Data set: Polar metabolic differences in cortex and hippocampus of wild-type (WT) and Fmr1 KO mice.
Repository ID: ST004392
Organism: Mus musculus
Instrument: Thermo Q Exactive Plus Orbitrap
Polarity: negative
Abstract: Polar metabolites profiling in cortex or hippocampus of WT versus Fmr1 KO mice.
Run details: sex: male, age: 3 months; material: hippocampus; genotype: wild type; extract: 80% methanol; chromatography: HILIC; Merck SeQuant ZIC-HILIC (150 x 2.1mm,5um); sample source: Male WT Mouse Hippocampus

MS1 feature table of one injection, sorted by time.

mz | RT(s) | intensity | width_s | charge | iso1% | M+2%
314.893 | 579 | 7.4e4 | 20 | - | - | -
255.913 | 579 | 7.3e4 | 17 | - | - | -
356.016 | 579 | 7.2e4 | 9 | - | - | -
424.966 | 579 | 6.6e4 | 14 | - | - | -
300.020 | 579 | 5.9e4 | 4 | - | - | -
245.114 | 579 | 5.7e4 | 10 | - | - | -
378.013 | 579 | 5.5e4 | 4 | - | - | -
220.147 | 579 | 5.4e4 | 4 | - | - | -
390.901 | 580 | 4.5e5 | 14 | - | - | -
629.897 | 580 | 1.4e5 | 11 | - | - | -
601.139 | 580 | 8.9e4 | 21 | - | - | -
328.993 | 580 | 5.7e4 | 11 | - | - | -
420.022 | 581 | 6.3e5 | 15 | 1 | 10 | -
357.000 | 581 | 5.7e5 | 28 | 1 | 12 | -
531.920 | 581 | 4.9e5 | 11 | 1 | 4 | 5
198.917 | 581 | 3.1e5 | 26 | - | - | -
231.135 | 581 | 1.8e5 | 14 | - | - | -
488.877 | 581 | 1.5e5 | 11 | - | - | -
132.945 | 581 | 1.1e5 | 18 | - | - | -
112.984 | 581 | 9.6e4 | 10 | - | - | -
133.031 | 581 | 6.2e4 | 6 | - | - | -
526.824 | 581 | 5.6e4 | 13 | - | - | -
447.818 | 581 | 5.5e4 | 14 | - | - | -
327.309 | 581 | 5.2e4 | 4 | - | - | -
209.030 | 582 | 3.3e5 | 27 | - | - | -
103.002 | 582 | 2.3e5 | 18 | - | - | -
381.084 | 582 | 1.3e5 | 17 | - | - | -
308.978 | 582 | 1.1e5 | 10 | - | - | -
416.842 | 582 | 1.1e5 | 17 | - | - | -
224.033 | 582 | 9.6e4 | 14 | - | - | -
479.061 | 582 | 8.6e4 | 16 | - | - | -
336.876 | 582 | 7.1e4 | 7 | - | - | -
303.095 | 582 | 6.8e4 | 16 | - | - | -
326.021 | 582 | 6.5e4 | 4 | - | - | -
413.871 | 582 | 5.7e4 | 9 | - | - | -
227.165 | 582 | 5.4e4 | 4 | - | - | -
227.128 | 582 | 5.2e4 | 3 | - | - | -
446.947 | 582 | 5.1e4 | 4 | - | - | -
176.943 | 584 | 4.6e5 | 17 | - | - | -
78.964 | 584 | 2.4e5 | 7 | - | - | -
152.995 | 584 | 2.1e5 | 23 | - | - | -
78.981 | 584 | 1.8e5 | 7 | - | - | -
241.012 | 584 | 1.7e5 | 14 | - | - | -
294.928 | 584 | 1.5e5 | 10 | - | - | -
176.959 | 584 | 1.3e5 | 16 | - | - | -
194.973 | 584 | 1.2e5 | 14 | - | - | -
194.917 | 584 | 1.1e5 | 9 | - | - | -
350.934 | 584 | 5.9e4 | 17 | - | - | -
428.847 | 584 | 5.4e4 | 16 | - | - | -
406.934 | 584 | 5.4e4 | 20 | - | - | -
603.966 | 584 | 5.8e4 | 21 | - | - | -
412.883 | 585 | 2.2e5 | 15 | - | - | -
412.870 | 585 | 2.2e5 | 13 | - | - | -
364.065 | 585 | 2.1e5 | 16 | 1 | 10 | -
398.886 | 585 | 1.7e5 | 14 | - | - | -
160.929 | 585 | 1.3e5 | 10 | - | - | -
176.912 | 585 | 1.2e5 | 6 | - | - | -
448.911 | 585 | 1.1e5 | 13 | 1 | 12 | -
444.033 | 585 | 1.0e5 | 24 | - | - | -
167.001 | 585 | 9.7e4 | 7 | - | - | -
246.073 | 585 | 9.6e4 | 22 | - | - | -
738.985 | 585 | 9.4e4 | 11 | - | - | -
586.855 | 585 | 8.6e4 | 11 | - | - | -
330.870 | 585 | 7.1e4 | 11 | - | - | -
296.895 | 585 | 6.1e4 | 17 | - | - | -
510.861 | 585 | 6.1e4 | 6 | - | - | -
639.921 | 585 | 5.0e4 | 4 | - | - | -
446.820 | 585 | 4.9e4 | 16 | - | - | -
298.859 | 585 | 9.1e4 | 16 | - | - | -
514.826 | 585 | 7.7e4 | 10 | - | - | -
96.973 | 587 | 3.3e5 | 13 | - | - | -
266.088 | 587 | 2.3e5 | 20 | - | - | -
261.038 | 587 | 1.8e5 | 14 | - | - | -
194.958 | 587 | 1.6e5 | 6 | - | - | -
641.008 | 587 | 1.3e5 | 11 | 1 | 13 | -
308.058 | 587 | 1.1e5 | 20 | - | - | -
330.880 | 587 | 1.1e5 | 16 | - | - | -
223.056 | 587 | 6.9e4 | 17 | - | - | -
380.945 | 587 | 6.5e4 | 14 | - | - | -
176.920 | 587 | 6.1e4 | 6 | - | - | -
474.813 | 587 | 5.7e4 | 18 | - | - | -
312.860 | 587 | 5.6e4 | 13 | - | - | -
316.869 | 587 | 3.8e5 | 15 | - | - | -
478.922 | 587 | 6.8e4 | 16 | - | - | -
634.746 | 587 | 6.1e4 | 10 | - | - | -
231.098 | 588 | 1.8e5 | 22 | - | - | -
334.063 | 588 | 1.6e5 | 22 | 1 | 32 | -
610.800 | 588 | 1.3e5 | 14 | - | - | -
133.028 | 588 | 1.3e5 | 7 | - | - | -
543.030 | 588 | 1.1e5 | 16 | - | - | -
225.007 | 588 | 8.2e4 | 10 | - | - | -
235.001 | 588 | 8.0e4 | 6 | - | - | -
170.996 | 588 | 7.8e4 | 6 | - | - | -
201.113 | 588 | 7.0e4 | 7 | - | - | -
335.879 | 588 | 6.7e4 | 18 | - | - | -
319.037 | 588 | 1.3e5 | 17 | - | - | -
78.955 | 589 | 4.8e5 | 9 | - | - | -
132.997 | 589 | 1.9e5 | 10 | - | - | -
78.965 | 589 | 1.5e5 | 6 | - | - | -
272.078 | 589 | 1.3e5 | 18 | - | - | -
